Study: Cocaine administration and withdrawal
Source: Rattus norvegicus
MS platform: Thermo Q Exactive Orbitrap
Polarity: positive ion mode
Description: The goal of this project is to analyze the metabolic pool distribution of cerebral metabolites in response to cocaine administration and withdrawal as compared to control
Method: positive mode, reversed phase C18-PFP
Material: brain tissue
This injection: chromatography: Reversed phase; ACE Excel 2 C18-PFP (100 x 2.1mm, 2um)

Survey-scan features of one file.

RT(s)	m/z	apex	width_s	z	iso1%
195	751.5	5.4e4	2	-	-
195	607.1	5.2e4	5	-	-
195	550.4	4.8e4	2	-	-
195	739.1	4.3e4	6	-	-
195	924.2	4.3e4	3	-	-
195	669.0	6.4e4	3	1	58
195	860.5	5.7e4	4	-	-
195	826.9	5.5e4	3	-	-
195	892.7	5.2e4	5	-	-
195	708.8	4.4e4	2	-	-
195	723.0	4.1e4	5	-	-
196	786.8	1.2e5	3	-	-
196	695.0	1.1e5	3	-	-
196	516.3	1.1e5	2	1	43
196	194.1	9.3e4	3	-	-
196	547.0	8.3e4	2	1	32
196	848.3	6.1e4	5	1	86
196	177.1	6.0e4	4	-	-
196	870.2	5.1e4	3	-	-
196	777.7	5.1e4	6	1	68
196	637.3	4.9e4	3	-	-
196	334.2	4.8e4	2	-	-
196	711.0	4.3e4	7	-	-
196	738.7	4.2e4	4	-	-
196	718.3	8.5e4	3	-	-
196	590.2	7.5e4	3	1	54
196	782.7	6.1e4	6	-	-
196	902.6	5.3e4	2	-	-
196	192.2	5.2e4	2	-	-
196	579.2	4.7e4	3	-	-
196	721.0	4.6e4	4	-	-
196	888.6	1.1e5	3	-	-
196	762.9	1.1e5	3	-	-
196	780.5	9.5e4	4	1	50
196	248.1	9.5e4	3	-	-
196	666.7	8.1e4	3	1	29
196	213.1	5.5e4	3	-	-
196	756.7	5.3e4	3	-	-
196	800.1	4.4e4	3	-	-
197	953.0	9.3e4	3	-	-
